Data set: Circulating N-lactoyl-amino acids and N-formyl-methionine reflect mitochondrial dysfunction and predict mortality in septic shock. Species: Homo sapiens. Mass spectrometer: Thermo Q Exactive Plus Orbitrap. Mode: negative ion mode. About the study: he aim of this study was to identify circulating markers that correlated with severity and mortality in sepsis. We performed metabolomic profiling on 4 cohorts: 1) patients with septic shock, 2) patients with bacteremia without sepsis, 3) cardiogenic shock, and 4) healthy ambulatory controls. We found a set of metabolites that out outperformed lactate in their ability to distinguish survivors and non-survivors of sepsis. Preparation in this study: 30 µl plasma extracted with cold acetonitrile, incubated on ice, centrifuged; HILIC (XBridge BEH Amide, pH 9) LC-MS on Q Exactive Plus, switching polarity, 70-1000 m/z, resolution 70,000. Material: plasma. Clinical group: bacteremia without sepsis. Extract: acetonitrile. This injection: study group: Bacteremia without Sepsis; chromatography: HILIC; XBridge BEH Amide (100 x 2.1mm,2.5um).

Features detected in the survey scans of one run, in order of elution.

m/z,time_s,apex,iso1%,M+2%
300.218,188,6.0e4,-,-
195.811,189,2.3e5,-,-
303.083,189,1.7e5,-,-
186.056,189,1.4e5,-,-
119.947,189,1.4e5,-,-
195.087,189,1.3e5,-,-
135.066,189,1.2e5,-,-
213.017,191,6.1e5,-,-
197.808,191,3.1e5,-,-
306.058,191,2.3e5,-,-
425.120,191,2.0e5,-,-
215.014,191,1.9e5,-,-
378.122,191,1.9e5,-,-
765.335,191,1.4e5,-,-
763.320,191,1.3e5,-,-
320.066,191,7.6e4,-,-
134.047,191,6.9e4,-,-
142.066,191,6.9e4,-,-
152.884,192,9.7e5,-,-
250.949,192,4.3e5,-,-
154.881,192,3.8e5,-,-
290.919,192,3.6e5,-,-
186.041,192,3.5e5,-,-
252.946,192,3.4e5,-,-
85.030,192,3.1e5,-,-
92.026,192,2.8e5,-,-
356.140,192,2.4e5,-,-
320.164,192,2.3e5,-,-
136.028,192,2.3e5,-,-
358.137,192,1.9e5,-,-
93.010,192,1.5e5,-,-
178.064,192,1.5e5,-,-
380.119,192,1.4e5,-,-
134.074,192,1.3e5,-,-
581.241,192,1.2e5,-,-
317.066,192,1.2e5,-,-
166.860,192,1.2e5,-,-
304.896,192,1.1e5,-,-
496.193,192,9.0e4,-,-
140.035,192,8.9e4,-,-
373.153,192,8.4e4,-,-
149.987,192,7.4e4,-,-
228.966,192,7.3e4,-,-
158.871,192,7.0e4,-,-
281.115,192,6.5e4,-,-
322.161,192,6.3e4,-,-
496.037,192,6.2e4,-,-
266.923,192,6.0e4,-,-
160.868,192,4.6e4,-,-
292.916,192,4.2e4,-,-
436.081,192,4.1e4,-,-
136.892,193,9.0e5,-,-
273.075,193,7.0e5,12,34
280.036,193,3.9e5,-,-
144.045,193,3.3e5,-,-
202.072,193,2.8e5,-,-
245.139,193,2.5e5,-,-
294.993,193,1.9e5,-,-
110.025,193,1.8e5,-,-
132.900,193,1.7e5,-,-
123.902,193,1.6e5,-,-
169.834,193,1.5e5,-,-
167.837,193,1.5e5,-,-
281.020,193,1.4e5,-,-
257.151,193,1.3e5,-,-
367.156,193,1.2e5,-,-
302.899,193,1.2e5,-,-
168.858,193,1.1e5,-,-
197.032,193,1.1e5,-,-
182.032,193,8.7e4,-,-
246.044,193,8.2e4,-,-
271.192,193,6.9e4,-,-
125.900,193,6.8e4,-,-
152.035,193,6.4e4,-,-
255.823,193,6.3e4,-,-
221.030,194,3.6e5,-,-
135.895,194,3.6e5,-,-
110.899,194,3.4e5,-,-
170.997,194,3.3e5,-,-
311.070,194,3.0e5,-,-
71.014,194,1.8e5,-,-
371.105,194,1.5e5,-,-
496.300,194,1.4e5,-,-
291.075,194,1.3e5,-,-
110.036,194,1.2e5,-,-
137.892,194,1.1e5,-,-
200.056,194,1.1e5,-,-
224.819,194,9.0e4,-,-
248.096,194,8.6e4,-,-
147.030,194,8.4e4,-,-
171.832,194,7.8e4,-,-
135.971,194,7.5e4,-,-
309.102,194,7.5e4,-,-
77.040,194,7.2e4,-,-
239.040,194,6.9e4,-,-
226.031,194,6.6e4,-,-
262.060,194,6.5e4,-,-
371.138,194,6.4e4,-,-
228.813,194,6.1e4,-,-
302.065,194,6.0e4,-,-
271.083,194,6.0e4,-,-
293.073,194,5.9e4,-,-
237.125,194,5.9e4,-,-
223.081,194,5.8e4,-,-
766.339,194,5.3e4,-,-
236.057,194,5.2e4,-,-
764.323,194,4.8e4,-,-
233.045,194,4.4e4,-,-
113.049,195,5.8e5,-,-
270.798,195,4.2e5,-,-
484.284,195,3.5e5,28,31
212.839,195,2.7e5,-,-
188.093,195,2.6e5,-,-
257.078,195,2.3e5,-,-
173.057,195,2.2e5,-,-
488.193,195,2.0e5,-,-
328.757,195,2.0e5,-,-
219.037,195,2.0e5,-,-
286.772,195,1.9e5,-,-
179.048,195,1.9e5,-,-
315.136,195,1.6e5,-,-
199.805,195,1.5e5,-,-
329.152,195,1.4e5,-,-
313.120,195,1.4e5,-,-
161.009,195,1.3e5,-,-
130.957,195,1.3e5,-,-
476.182,195,1.2e5,50,-
398.105,195,1.1e5,-,-
327.073,195,1.1e5,-,-
142.014,195,8.8e4,-,-
567.318,195,8.7e4,-,-
162.023,195,7.5e4,-,-
400.692,195,7.5e4,-,-
531.274,195,7.4e4,-,-
186.077,195,6.2e4,-,-
221.053,195,5.9e4,-,-
336.661,195,5.6e4,-,-
214.836,195,5.3e4,-,-
387.166,195,5.0e4,-,-
631.327,195,5.0e4,-,-
231.028,195,5.0e4,-,-
274.085,195,4.1e4,-,-
277.033,195,3.9e4,-,-
526.248,196,7.3e5,37,-
268.801,196,6.4e5,-,-
98.967,196,5.9e5,-,-
108.902,196,5.1e5,-,-
210.842,196,5.1e5,-,-
266.804,196,4.0e5,-,-
208.845,196,3.7e5,-,-
265.061,196,3.2e5,-,-
284.775,196,2.2e5,-,-
267.135,196,2.1e5,-,-
326.760,196,1.9e5,-,-
175.025,196,1.7e5,-,-
272.795,196,1.5e5,-,-
282.778,196,1.5e5,-,-
226.816,196,1.5e5,-,-
182.028,196,1.4e5,-,-
292.071,196,1.2e5,-,-
211.061,196,1.2e5,-,-
315.075,196,1.1e5,-,-
344.731,196,1.1e5,-,-
639.307,196,1.0e5,-,-
284.065,196,9.5e4,-,-
330.754,196,8.9e4,-,-
138.986,196,8.9e4,-,-
514.302,196,8.8e4,-,-
342.734,196,8.8e4,-,-
273.057,196,8.5e4,-,-
200.104,196,6.9e4,-,-
287.086,196,5.8e4,-,-
402.689,196,5.8e4,-,-
158.847,196,5.5e4,-,-
383.135,196,4.6e4,-,-
442.142,196,4.6e4,-,-
333.171,196,4.6e4,-,-
263.064,198,9.2e5,-,-
217.027,198,6.2e5,10,34
163.040,198,4.3e5,-,-
222.077,198,3.5e5,-,-
261.087,198,3.2e5,-,-
147.066,198,2.7e5,-,-
149.025,198,2.4e5,-,-
293.176,198,2.3e5,-,-
158.939,198,2.1e5,-,-
112.012,198,1.7e5,-,-
343.995,198,1.6e5,-,-
225.065,198,1.4e5,-,-
245.061,198,1.4e5,-,-
238.108,198,1.4e5,-,-
465.250,198,1.3e5,-,-
159.030,198,1.3e5,-,-
271.041,198,1.2e5,-,-
386.715,198,1.1e5,-,-
300.068,198,1.1e5,-,-
243.028,198,1.1e5,-,-
260.044,198,1.0e5,-,-
291.112,198,1.0e5,-,-
301.052,198,9.8e4,-,-
